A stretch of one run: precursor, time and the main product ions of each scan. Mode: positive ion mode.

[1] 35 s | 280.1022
peaks = [(84.0455, 19.1), (102.0561, 6.8), (104.0532, 27.3), (130.0482, 12.0), (133.0318, 40.6), (150.0578, 100.0), (151.0618, 6.6), (152.0541, 5.9), (216.0674, 19.3), (262.0710, 8.3)]

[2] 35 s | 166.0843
peaks = [(84.9602, 11.6), (103.0553, 7.1), (119.0911, 4.2), (120.0805, 100.0), (125.9827, 9.2), (143.9969, 10.2), (148.1075, 2.9), (149.0533, 4.5), (151.0831, 3.5), (166.0839, 31.1)]

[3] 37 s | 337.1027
peaks = [(96.0788, 10.8), (121.0761, 10.8), (123.0824, 10.5), (137.0994, 11.4), (140.1062, 12.4), (151.0864, 10.5), (188.0801, 10.8), (290.0797, 14.0), (293.0565, 11.7), (337.1025, 100.0)]

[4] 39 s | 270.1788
peaks = [(133.0763, 34.5), (146.0647, 8.2), (151.0862, 45.5), (167.8050, 10.1), (170.9950, 12.1), (183.1100, 18.5), (200.1386, 12.4), (206.0930, 7.1), (220.1470, 16.7), (270.1811, 100.0)]

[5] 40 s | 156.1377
peaks = [(83.0896, 10.5), (86.0667, 6.0), (106.9849, 6.5), (109.0973, 5.6), (112.0751, 9.1), (125.0023, 15.1), (132.0341, 8.8), (142.0385, 6.5), (151.9565, 6.5), (156.1372, 100.0)]

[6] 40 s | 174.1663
peaks = [(85.0654, 6.9), (85.9654, 3.2), (89.1091, 4.7), (114.0917, 2.7), (150.0123, 8.9), (151.0047, 3.2), (156.1368, 100.0), (157.1403, 15.9), (172.1674, 2.7), (174.1673, 17.7)]

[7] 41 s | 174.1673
peaks = [(85.0665, 8.0), (89.1080, 4.2), (102.0917, 3.6), (114.0907, 4.4), (150.0139, 2.1), (156.1373, 100.0), (157.1410, 18.5), (174.1681, 23.8)]

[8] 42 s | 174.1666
peaks = [(85.0671, 6.2), (114.0921, 2.5), (156.1367, 100.0), (157.1395, 15.6), (174.1666, 28.4)]

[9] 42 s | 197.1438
peaks = [(85.0662, 11.6), (95.0616, 100.0), (110.0547, 8.0), (111.0808, 8.4), (112.0878, 99.1), (150.0538, 9.1), (156.9711, 7.5), (178.1336, 15.5), (191.0128, 7.1), (197.1447, 31.7)]

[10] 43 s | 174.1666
peaks = [(85.0662, 7.3), (102.0903, 2.1), (114.0925, 5.7), (150.0151, 2.2), (156.1367, 100.0), (157.1391, 12.9), (174.1661, 24.8)]

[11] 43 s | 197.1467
peaks = [(91.0566, 5.5), (95.0617, 73.3), (112.0867, 100.0), (113.0940, 6.0), (150.0565, 11.4), (176.0378, 5.9), (178.1109, 7.1), (178.1311, 26.9), (187.1065, 5.9), (189.1105, 5.7)]

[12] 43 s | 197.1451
peaks = [(95.0624, 72.0), (96.0629, 8.8), (102.0755, 3.4), (112.0872, 100.0), (113.0926, 7.4), (167.0263, 3.9), (178.1323, 37.1), (179.1377, 12.7), (181.0544, 3.2), (197.1469, 61.6)]

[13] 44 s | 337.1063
peaks = [(97.0258, 8.0), (136.0840, 8.3), (208.0374, 9.4), (212.1352, 8.3), (251.1740, 12.3), (300.2132, 8.6), (301.1054, 8.0), (317.2021, 10.5), (335.2068, 9.1), (337.1048, 100.0)]

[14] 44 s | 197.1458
peaks = [(83.0654, 3.8), (95.0610, 97.6), (95.0830, 3.5), (96.0556, 6.8), (112.0870, 100.0), (113.0913, 2.9), (138.0896, 4.1), (178.1327, 28.9), (179.1296, 5.5), (197.1459, 57.6)]

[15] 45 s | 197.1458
peaks = [(85.0665, 4.5), (95.0611, 100.0), (112.0876, 94.9), (113.0870, 4.4), (125.0010, 2.6), (165.1098, 3.3), (174.9726, 3.6), (178.1323, 27.9), (179.1388, 11.8), (197.1480, 67.0)]

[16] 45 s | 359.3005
peaks = [(105.0343, 8.5), (120.0712, 8.2), (156.1386, 29.7), (173.1635, 100.0), (174.1752, 14.9), (176.9960, 7.6), (194.0549, 7.3), (242.0279, 7.8), (260.9984, 8.7), (267.8478, 7.3)]

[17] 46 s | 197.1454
peaks = [(85.0654, 4.5), (95.0615, 100.0), (96.0657, 5.2), (112.0873, 88.4), (113.0914, 7.0), (174.9759, 2.9), (178.1338, 35.0), (179.1357, 3.9), (190.9554, 2.9), (197.1464, 50.9)]

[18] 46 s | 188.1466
peaks = [(86.0981, 41.3), (114.0895, 9.9), (118.9428, 6.8), (128.1047, 40.8), (129.1103, 6.0), (131.1175, 20.1), (145.1044, 6.9), (145.1319, 100.0), (169.1356, 7.3), (188.1469, 14.6)]

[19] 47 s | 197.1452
peaks = [(85.0667, 5.1), (95.0614, 100.0), (96.0622, 7.0), (112.0878, 85.9), (113.0879, 3.2), (156.9632, 2.4), (178.1335, 21.5), (179.1369, 6.9), (185.1804, 2.0), (197.1450, 72.4)]

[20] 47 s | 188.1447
peaks = [(86.0983, 18.4), (108.9912, 7.3), (128.1069, 59.2), (129.1105, 12.5), (131.1188, 16.8), (145.1326, 100.0), (146.1366, 8.6), (169.1300, 8.2), (181.9462, 11.8), (188.1429, 22.6)]

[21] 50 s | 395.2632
peaks = [(84.0736, 7.7), (209.1226, 100.0), (210.1265, 15.3), (252.7440, 6.9), (283.1702, 6.7), (298.0854, 6.7), (337.2069, 7.9), (337.9878, 7.4), (346.0721, 6.9), (393.2428, 10.1)]

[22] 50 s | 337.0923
peaks = [(127.0405, 37.2), (177.0095, 43.6), (215.1120, 43.6), (251.1793, 44.9), (252.1150, 35.9), (320.1384, 41.0), (325.8349, 35.9), (330.9338, 43.6), (331.2142, 100.0), (335.2025, 39.8)]

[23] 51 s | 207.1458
peaks = [(103.1118, 28.1), (112.0840, 21.5), (118.0641, 26.4), (125.9884, 20.7), (132.9789, 23.1), (166.9530, 26.4), (180.9424, 22.3), (184.1449, 28.1), (184.9705, 21.5), (207.1469, 100.0)]

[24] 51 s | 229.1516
peaks = [(86.0983, 12.7), (114.0948, 6.0), (116.0716, 9.0), (121.0292, 7.3), (129.0944, 5.8), (185.1632, 7.5), (186.9526, 7.7), (202.1059, 6.3), (218.1218, 8.8), (229.1539, 100.0)]

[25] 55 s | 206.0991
peaks = [(118.0655, 12.7), (132.0799, 10.1), (142.0620, 5.8), (144.0799, 12.8), (146.0592, 54.0), (159.0929, 7.7), (170.0590, 3.0), (188.0408, 5.7), (188.0690, 100.0), (189.0736, 13.7)]

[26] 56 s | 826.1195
peaks = [(144.0803, 17.6), (188.0650, 16.8), (205.0914, 27.8), (480.0421, 9.4), (607.9979, 11.0), (622.0292, 100.0), (623.0188, 19.9), (624.0226, 11.0), (626.4761, 9.2), (644.0209, 11.0)]

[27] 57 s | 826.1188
peaks = [(146.0614, 11.3), (188.0686, 18.7), (203.0498, 7.3), (205.0961, 29.4), (244.9532, 6.7), (263.9012, 8.3), (441.8765, 6.3), (540.0186, 7.5), (622.0296, 100.0), (761.3109, 7.5)]

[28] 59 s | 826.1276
peaks = [(188.0687, 28.0), (189.0710, 8.5), (204.1183, 7.3), (205.0970, 11.8), (475.9935, 7.9), (558.0246, 11.3), (622.0311, 100.0), (623.0327, 22.9), (644.0132, 10.0), (687.1699, 8.1)]

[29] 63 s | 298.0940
peaks = [(116.0827, 8.5), (120.0619, 8.5), (136.0616, 100.0), (137.0645, 9.2), (152.0544, 10.3), (163.0397, 15.1), (178.0350, 17.4), (237.0664, 8.2), (276.2702, 7.7), (281.0951, 7.9)]

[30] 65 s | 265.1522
peaks = [(136.8538, 34.8), (137.0545, 100.0), (145.0281, 45.7), (177.0525, 78.3), (178.0553, 50.0), (196.9808, 41.3), (209.0263, 38.0), (219.2119, 35.9), (250.1411, 71.7), (265.1513, 94.6)]

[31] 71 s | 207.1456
peaks = [(91.0578, 18.2), (120.0826, 5.8), (136.0671, 6.3), (146.0681, 6.3), (164.9726, 5.3), (184.9595, 10.8), (189.0685, 5.8), (190.1222, 82.0), (203.0398, 5.6), (207.1469, 100.0)]

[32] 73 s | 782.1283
peaks = [(144.0793, 100.0), (145.0702, 11.9), (145.0920, 14.9), (161.1044, 59.4), (267.9428, 14.2), (327.9841, 13.5), (516.8832, 11.6), (523.7043, 11.6), (622.0276, 22.8), (649.6224, 11.9)]

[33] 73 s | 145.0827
peaks = [(83.0495, 24.3), (84.9624, 45.8), (109.9819, 33.7), (115.0557, 22.4), (122.0197, 96.3), (123.0203, 17.8), (127.0359, 19.6), (132.0148, 23.4), (141.0297, 24.3), (145.0844, 100.0)]

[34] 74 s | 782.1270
peaks = [(144.0786, 100.0), (145.0833, 34.1), (161.1067, 94.0), (289.9599, 11.0), (462.4966, 11.7), (509.2402, 17.1), (514.9375, 11.4), (622.0394, 37.8), (661.9200, 11.7), (694.5585, 14.7)]

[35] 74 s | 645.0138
peaks = [(260.9004, 35.7), (354.1263, 28.6), (407.2977, 28.6), (463.4315, 28.6), (484.2725, 30.6), (533.0679, 32.6), (549.9362, 32.6), (593.5875, 40.8), (598.1309, 33.7), (645.0184, 100.0)]

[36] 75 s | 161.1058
peaks = [(117.0576, 3.9), (117.0688, 4.6), (124.0787, 3.9), (131.9734, 6.2), (132.0716, 3.4), (142.0877, 4.3), (144.0522, 10.4), (144.0799, 100.0), (145.0829, 15.1), (154.9494, 3.5)]

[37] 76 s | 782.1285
peaks = [(124.0640, 9.4), (144.0801, 75.0), (145.0829, 21.5), (161.1059, 100.0), (162.1124, 19.1), (494.8253, 10.0), (531.5392, 8.8), (622.0344, 21.8), (623.0400, 10.0), (663.4004, 9.7)]

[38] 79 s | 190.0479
peaks = [(100.0773, 6.6), (142.0244, 7.8), (162.0528, 100.0), (162.1351, 10.1), (166.9684, 7.8), (167.9708, 13.7), (172.0603, 11.4), (175.0883, 8.1), (177.0191, 6.8), (190.0481, 87.1)]

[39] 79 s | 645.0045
peaks = [(168.9774, 30.5), (208.0053, 35.4), (275.1189, 42.7), (327.1734, 37.8), (383.4720, 30.5), (409.9414, 43.9), (505.1956, 32.9), (619.6476, 31.7), (641.5019, 81.7), (645.0090, 100.0)]

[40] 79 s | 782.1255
peaks = [(144.0811, 100.0), (145.0812, 17.6), (161.1076, 100.0), (162.1086, 11.0), (309.9660, 8.3), (479.9946, 9.3), (600.9113, 8.1), (622.0323, 34.4), (648.8953, 8.3), (657.5273, 10.2)]

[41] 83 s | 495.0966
peaks = [(165.0214, 25.5), (183.0299, 9.7), (201.0434, 8.4), (209.0093, 9.1), (227.0177, 18.2), (245.0325, 29.8), (343.0601, 9.9), (361.0557, 100.0), (362.0583, 29.1), (363.0667, 10.1)]

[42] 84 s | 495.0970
peaks = [(201.0468, 3.7), (209.0102, 4.8), (227.0196, 11.1), (245.0324, 21.7), (246.0385, 7.6), (325.0199, 3.6), (333.1225, 3.8), (343.2617, 3.8), (361.0552, 100.0), (362.0607, 34.9)]

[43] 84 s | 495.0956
peaks = [(167.0016, 7.4), (183.0327, 8.1), (190.9986, 5.9), (201.0425, 5.9), (209.0094, 10.4), (227.0234, 5.9), (245.0317, 23.3), (343.0489, 7.5), (361.0587, 100.0), (362.0569, 18.1)]

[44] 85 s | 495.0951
peaks = [(201.0440, 9.7), (209.0090, 6.4), (227.0211, 14.7), (245.0336, 28.4), (269.0483, 4.1), (343.0493, 6.7), (359.0739, 4.1), (360.9684, 4.1), (361.0576, 100.0), (362.0639, 19.8)]

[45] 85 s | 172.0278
peaks = [(95.0874, 6.9), (98.0976, 6.9), (102.9672, 9.8), (107.0494, 100.0), (108.0461, 6.3), (140.0483, 8.5), (148.0012, 6.6), (149.9410, 11.6), (150.0096, 7.7), (162.0041, 7.1)]

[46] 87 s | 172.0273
peaks = [(77.0393, 6.9), (84.9581, 6.6), (102.9706, 7.1), (107.0508, 100.0), (108.0542, 18.2), (109.1054, 10.8), (150.0098, 8.7), (162.0303, 10.8), (165.0207, 7.9), (166.9982, 6.6)]

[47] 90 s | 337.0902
peaks = [(109.1036, 83.7), (158.0973, 62.8), (249.0100, 51.2), (282.0289, 62.8), (285.1377, 83.7), (305.1365, 55.8), (310.9845, 60.5), (311.9518, 55.8), (324.9560, 62.8), (331.2204, 100.0)]

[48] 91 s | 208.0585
peaks = [(84.9615, 5.6), (107.0471, 5.7), (116.0505, 5.6), (137.9797, 4.8), (162.0105, 6.0), (162.0540, 100.0), (163.0505, 13.6), (190.0481, 32.4), (198.0444, 4.8), (208.0584, 41.3)]

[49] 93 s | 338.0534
peaks = [(174.0226, 70.6), (206.1160, 66.6), (240.9543, 82.4), (253.0850, 64.7), (262.8567, 58.8), (282.0260, 100.0), (297.1069, 72.5), (313.2112, 66.6), (336.1859, 60.8), (336.2279, 72.5)]

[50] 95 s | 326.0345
peaks = [(232.0232, 12.5), (233.0350, 13.2), (246.0442, 10.7), (261.0310, 15.6), (263.1238, 8.6), (263.9935, 15.6), (279.9950, 12.1), (295.0159, 16.2), (308.0214, 28.5), (326.0385, 100.0)]

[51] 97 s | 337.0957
peaks = [(100.0717, 60.9), (145.0992, 100.0), (162.0559, 58.7), (184.0056, 67.4), (215.0962, 74.0), (248.1130, 56.5), (320.1905, 56.5), (324.8139, 71.8), (331.2169, 80.4), (335.2224, 89.2)]

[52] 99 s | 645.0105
peaks = [(282.0286, 35.9), (394.0189, 33.7), (434.1602, 32.6), (459.1862, 34.8), (477.3999, 29.3), (485.5016, 39.1), (498.9134, 30.4), (522.2081, 37.0), (573.3156, 45.6), (645.0146, 100.0)]

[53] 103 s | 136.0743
peaks = [(85.0319, 8.4), (105.0401, 11.3), (123.9969, 7.4), (126.0371, 6.9), (136.0747, 100.0)]

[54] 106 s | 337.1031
peaks = [(144.0877, 8.9), (167.0574, 6.4), (186.0033, 6.4), (203.0395, 6.7), (223.7488, 8.2), (233.0966, 6.9), (255.9632, 5.8), (276.9942, 7.8), (295.1957, 6.9), (337.1043, 100.0)]

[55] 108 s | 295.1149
peaks = [(87.0286, 8.8), (103.0386, 8.2), (112.9965, 8.2), (121.0658, 8.5), (124.0857, 9.1), (136.0724, 17.0), (137.0749, 9.7), (150.0768, 100.0), (176.0333, 8.2), (176.9331, 9.4)]

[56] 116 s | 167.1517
peaks = [(84.9611, 100.0), (85.1184, 7.8), (86.0991, 11.6), (102.9712, 22.5), (120.9815, 14.2), (125.9879, 9.5), (143.9950, 20.3), (150.1291, 9.2), (162.0057, 40.9), (167.1539, 9.2)]

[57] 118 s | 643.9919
peaks = [(243.9977, 66.7), (287.7316, 46.7), (288.0212, 46.7), (320.7029, 46.7), (414.3271, 58.3), (422.2686, 53.3), (540.1676, 83.3), (572.1119, 45.0), (609.3162, 46.7), (641.0014, 100.0)]

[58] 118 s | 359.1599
peaks = [(133.0652, 7.8), (247.0962, 7.8), (264.0310, 7.3), (333.0215, 8.5), (341.2179, 10.7), (342.1967, 7.8), (356.9543, 8.1), (357.1932, 8.5), (357.2823, 12.4), (359.1591, 100.0)]

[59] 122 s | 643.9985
peaks = [(119.0860, 89.2), (246.8903, 97.3), (297.0545, 91.9), (311.8779, 81.1), (361.0898, 86.5), (380.8882, 78.4), (444.2925, 89.2), (504.8693, 100.0), (562.8781, 86.5), (623.0349, 75.7)]

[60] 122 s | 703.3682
peaks = [(312.9336, 10.3), (374.0163, 10.3), (387.2238, 26.2), (456.1729, 10.3), (474.0286, 13.1), (477.9986, 9.1), (605.5793, 9.1), (644.0123, 100.0), (645.0181, 19.4), (703.3608, 16.5)]

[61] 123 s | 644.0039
peaks = [(123.0688, 67.7), (288.0119, 51.6), (319.3848, 61.3), (359.2945, 48.4), (374.0741, 43.6), (485.9664, 50.0), (539.9926, 51.6), (640.9909, 46.8), (641.2237, 59.7), (641.4988, 100.0)]

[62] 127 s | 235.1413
peaks = [(101.0361, 7.9), (120.0687, 6.8), (148.1133, 30.0), (148.9960, 7.0), (154.1058, 7.0), (188.9462, 7.4), (207.0533, 10.2), (212.0068, 8.5), (213.9293, 7.2), (235.1432, 100.0)]

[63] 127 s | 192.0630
peaks = [(128.0495, 14.2), (135.0443, 4.6), (140.0225, 6.4), (146.0589, 100.0), (150.0904, 5.7), (163.0260, 4.7), (174.0547, 13.3), (179.0460, 5.2), (182.0505, 4.4), (192.0645, 15.5)]

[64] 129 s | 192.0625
peaks = [(97.0670, 5.4), (118.0724, 4.0), (128.0490, 12.6), (132.0426, 13.0), (146.0595, 100.0), (147.0626, 14.2), (167.9780, 9.7), (174.0555, 48.4), (175.0592, 4.5), (192.0641, 12.4)]

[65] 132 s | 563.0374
peaks = [(271.0301, 6.6), (292.9501, 5.4), (293.0114, 100.0), (294.0116, 24.1), (295.0058, 10.2), (311.0275, 9.1), (363.0102, 7.6), (374.9146, 6.2), (443.7370, 5.5), (532.6160, 5.9)]

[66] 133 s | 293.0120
peaks = [(113.0960, 7.6), (143.1163, 8.2), (150.0963, 6.6), (165.0866, 7.2), (221.1520, 7.0), (237.0118, 7.0), (246.0208, 11.3), (255.1407, 7.4), (275.0846, 11.1), (293.0095, 100.0)]

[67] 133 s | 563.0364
peaks = [(130.0157, 4.2), (271.0292, 6.4), (272.0368, 5.0), (293.0131, 100.0), (294.0162, 11.8), (294.9968, 4.1), (299.0162, 4.6), (344.9942, 10.3), (363.0069, 9.2), (394.1993, 4.1)]

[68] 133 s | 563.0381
peaks = [(268.8408, 3.6), (271.0305, 9.3), (272.0401, 3.8), (286.9706, 3.6), (293.0123, 100.0), (294.0135, 10.1), (295.0070, 10.6), (311.0225, 11.8), (313.0237, 3.7), (363.0070, 5.8)]

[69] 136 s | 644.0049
peaks = [(169.1357, 6.8), (179.0118, 7.3), (333.1362, 7.3), (340.1963, 11.5), (377.1386, 9.8), (433.0844, 7.0), (501.4955, 7.7), (622.0076, 11.1), (640.9976, 8.3), (644.0134, 100.0)]

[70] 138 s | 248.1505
peaks = [(100.0735, 12.9), (112.1175, 13.2), (155.1131, 24.1), (202.0535, 13.5), (219.0209, 12.5), (225.0894, 100.0), (226.0597, 27.1), (226.0902, 18.8), (229.2026, 48.2), (248.1522, 63.7)]

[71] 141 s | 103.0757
peaks = [(75.0466, 50.1), (84.9622, 5.3), (88.0248, 12.0), (97.0292, 7.2), (103.0767, 100.0)]

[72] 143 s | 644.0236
peaks = [(145.0699, 58.7), (229.1180, 71.7), (335.0847, 71.7), (419.1057, 58.7), (454.9929, 86.9), (501.9299, 73.9), (507.0608, 73.9), (534.4265, 63.0), (554.6288, 95.7), (641.0164, 100.0)]

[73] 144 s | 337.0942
peaks = [(114.0982, 83.7), (170.0551, 65.1), (184.0816, 79.1), (190.9561, 88.4), (239.1152, 67.5), (285.9994, 74.4), (302.1673, 95.3), (318.1486, 81.4), (331.2213, 79.1), (335.2050, 100.0)]

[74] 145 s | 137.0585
peaks = [(91.0563, 6.2), (103.0406, 4.9), (122.0345, 8.3), (126.0445, 10.5), (128.0780, 9.2), (137.0599, 100.0)]

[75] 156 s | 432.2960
peaks = [(85.0312, 6.2), (107.0859, 9.3), (149.0992, 8.9), (187.1412, 6.2), (193.1575, 13.6), (217.1566, 7.6), (281.0495, 9.7), (347.6863, 7.2), (403.0338, 7.0), (432.2939, 100.0)]

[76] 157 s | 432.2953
peaks = [(161.1367, 4.5), (319.1981, 5.8), (323.6877, 4.8), (336.3539, 4.8), (381.3164, 4.3), (411.9936, 4.4), (412.1810, 5.6), (422.1969, 4.3), (430.2576, 4.3), (432.2952, 100.0)]

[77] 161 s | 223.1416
peaks = [(114.0928, 5.4), (136.1116, 16.8), (137.0592, 4.0), (141.9593, 4.1), (153.1459, 5.3), (195.1477, 100.0), (196.1539, 13.0), (207.0602, 7.8), (211.0208, 6.7), (223.1453, 18.6)]

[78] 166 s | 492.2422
peaks = [(182.0656, 6.6), (233.0019, 7.2), (297.1540, 7.6), (343.3860, 6.8), (362.1311, 8.5), (365.1507, 7.8), (379.1549, 40.0), (395.1045, 8.7), (466.3000, 9.5), (492.2424, 100.0)]

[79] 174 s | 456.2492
peaks = [(154.0968, 19.0), (180.1005, 17.1), (203.1536, 38.3), (249.1974, 23.7), (331.1541, 24.9), (332.0635, 19.3), (332.0942, 100.0), (333.0969, 18.4), (410.2233, 23.7), (456.2471, 31.8)]

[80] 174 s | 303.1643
peaks = [(120.0777, 9.1), (124.0746, 12.1), (125.0823, 17.6), (138.0929, 8.4), (179.0917, 8.2), (180.0723, 9.7), (180.0990, 100.0), (181.1049, 11.0), (202.9910, 6.4), (251.1012, 6.4)]

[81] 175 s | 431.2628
peaks = [(86.0948, 8.1), (134.0985, 11.3), (159.0923, 12.0), (173.1289, 9.5), (207.1131, 7.9), (249.1543, 7.1), (307.1867, 47.7), (386.1423, 7.1), (429.2219, 8.7), (431.2685, 100.0)]

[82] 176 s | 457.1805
peaks = [(154.0976, 36.3), (164.0662, 8.3), (180.1009, 13.6), (200.0824, 6.7), (228.0713, 8.6), (303.1818, 7.1), (314.0860, 13.2), (332.0976, 100.0), (333.1017, 17.6), (457.1803, 10.2)]

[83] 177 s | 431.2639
peaks = [(123.0731, 11.6), (131.1169, 28.9), (180.1023, 31.4), (204.1560, 19.3), (287.1109, 26.9), (301.1518, 76.2), (302.1566, 22.4), (307.1825, 19.5), (361.0208, 11.9), (431.2592, 100.0)]

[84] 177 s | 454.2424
peaks = [(136.0737, 10.5), (140.0659, 8.8), (154.0955, 60.5), (180.1013, 29.8), (208.0966, 9.9), (228.0776, 17.0), (229.0662, 8.4), (301.1578, 9.7), (314.0857, 15.0), (332.0970, 100.0)]

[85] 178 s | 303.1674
peaks = [(120.0827, 8.8), (121.0955, 7.4), (122.0615, 12.8), (124.0754, 24.3), (180.1003, 100.0), (181.1052, 14.9), (213.1149, 5.9), (283.1089, 7.6), (287.1320, 8.3), (303.1649, 23.7)]

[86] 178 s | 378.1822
peaks = [(122.0621, 15.3), (124.0772, 15.9), (158.0931, 7.8), (180.1022, 73.0), (181.0975, 13.4), (246.1303, 7.7), (257.1244, 19.7), (269.1904, 7.5), (301.1515, 100.0), (302.1559, 11.5)]

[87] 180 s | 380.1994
peaks = [(124.0739, 7.6), (138.0936, 6.3), (179.9813, 6.4), (180.1014, 100.0), (181.1059, 9.8), (260.1260, 21.0), (301.1534, 12.3), (303.1701, 55.6), (304.1703, 16.2), (380.2035, 9.5)]

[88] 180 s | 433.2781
peaks = [(120.0814, 20.2), (124.0735, 22.5), (125.0782, 14.3), (131.1201, 28.7), (180.1029, 100.0), (201.1205, 14.3), (275.7053, 18.9), (303.1691, 63.9), (304.1747, 25.1), (360.2509, 15.6)]

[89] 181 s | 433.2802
peaks = [(124.0784, 23.7), (131.1160, 55.3), (147.1072, 8.8), (180.0997, 70.9), (220.1003, 8.1), (227.1135, 8.1), (301.1513, 15.6), (303.1692, 100.0), (304.1724, 32.1), (354.2817, 9.0)]

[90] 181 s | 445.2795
peaks = [(145.1330, 41.7), (163.1280, 18.6), (180.1044, 22.2), (195.1103, 21.0), (221.1233, 23.7), (303.1715, 18.9), (321.2065, 36.4), (322.2053, 26.9), (443.2569, 19.8), (445.2827, 100.0)]

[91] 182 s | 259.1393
peaks = [(83.0871, 3.6), (111.0583, 3.6), (122.0751, 5.5), (147.0424, 5.2), (194.0963, 4.6), (220.0783, 5.7), (223.0143, 3.7), (237.0296, 4.8), (238.2689, 5.9), (259.1405, 100.0)]

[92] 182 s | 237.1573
peaks = [(81.0727, 6.2), (86.0976, 4.4), (138.1018, 4.1), (150.1256, 28.9), (167.1525, 28.4), (174.0185, 4.0), (178.1269, 4.3), (209.1207, 4.7), (209.1638, 100.0), (210.1687, 19.5)]

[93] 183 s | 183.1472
peaks = [(85.0667, 16.4), (97.9705, 10.7), (101.9527, 15.8), (115.9778, 11.6), (131.9739, 13.0), (141.9604, 25.7), (156.1371, 100.0), (159.9650, 30.8), (161.0969, 15.0), (183.1482, 54.8)]

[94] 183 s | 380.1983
peaks = [(124.0759, 12.7), (138.0938, 8.5), (180.0989, 100.0), (181.1024, 16.2), (197.1056, 8.3), (257.1269, 13.2), (303.1679, 93.2), (304.1683, 14.8), (361.1381, 7.4), (380.1956, 9.6)]

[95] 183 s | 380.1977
peaks = [(120.0804, 4.0), (124.0767, 7.2), (166.0918, 3.5), (180.1006, 84.2), (181.0997, 3.7), (257.1252, 12.8), (303.1674, 100.0), (304.1714, 8.5), (305.1708, 3.7), (380.1995, 8.3)]

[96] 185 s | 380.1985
peaks = [(124.0719, 13.2), (180.0990, 100.0), (181.1065, 16.5), (197.1077, 17.4), (257.1271, 92.9), (258.1227, 18.4), (260.1265, 23.5), (301.1654, 14.5), (303.1707, 90.6), (304.1714, 19.4)]

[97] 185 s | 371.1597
peaks = [(120.9780, 6.6), (195.1150, 7.6), (226.0682, 5.6), (241.1051, 9.0), (247.9328, 6.3), (348.9992, 9.6), (351.0280, 6.0), (355.2492, 8.8), (361.1743, 7.3), (371.1576, 100.0)]

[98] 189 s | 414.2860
peaks = [(112.0892, 11.6), (151.1138, 14.5), (180.1094, 13.2), (207.1237, 18.1), (264.0635, 12.6), (303.1381, 15.2), (303.1668, 29.0), (363.0420, 13.9), (412.2736, 17.7), (414.2849, 100.0)]

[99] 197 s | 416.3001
peaks = [(85.0312, 7.1), (107.0882, 5.9), (151.1145, 5.6), (180.1031, 5.5), (219.1725, 4.5), (287.1608, 5.8), (341.0849, 5.6), (352.1449, 6.3), (414.2884, 15.1), (416.3004, 100.0)]

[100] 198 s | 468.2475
peaks = [(211.1200, 19.3), (225.1349, 9.8), (269.1260, 11.9), (285.1626, 31.3), (297.1642, 10.7), (343.1660, 17.3), (344.1717, 100.0), (345.1727, 30.0), (466.2326, 22.2), (468.2474, 74.9)]

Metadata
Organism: Homo sapiens
Acquired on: impact
Preparation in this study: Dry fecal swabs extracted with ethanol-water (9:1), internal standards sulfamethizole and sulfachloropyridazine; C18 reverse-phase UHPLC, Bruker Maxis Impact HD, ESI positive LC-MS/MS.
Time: day 0
Method: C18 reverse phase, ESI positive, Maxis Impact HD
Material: feces
Extract: ethanol-water (9:1)
Clinical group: healthy
Study: Malawi Legume Study
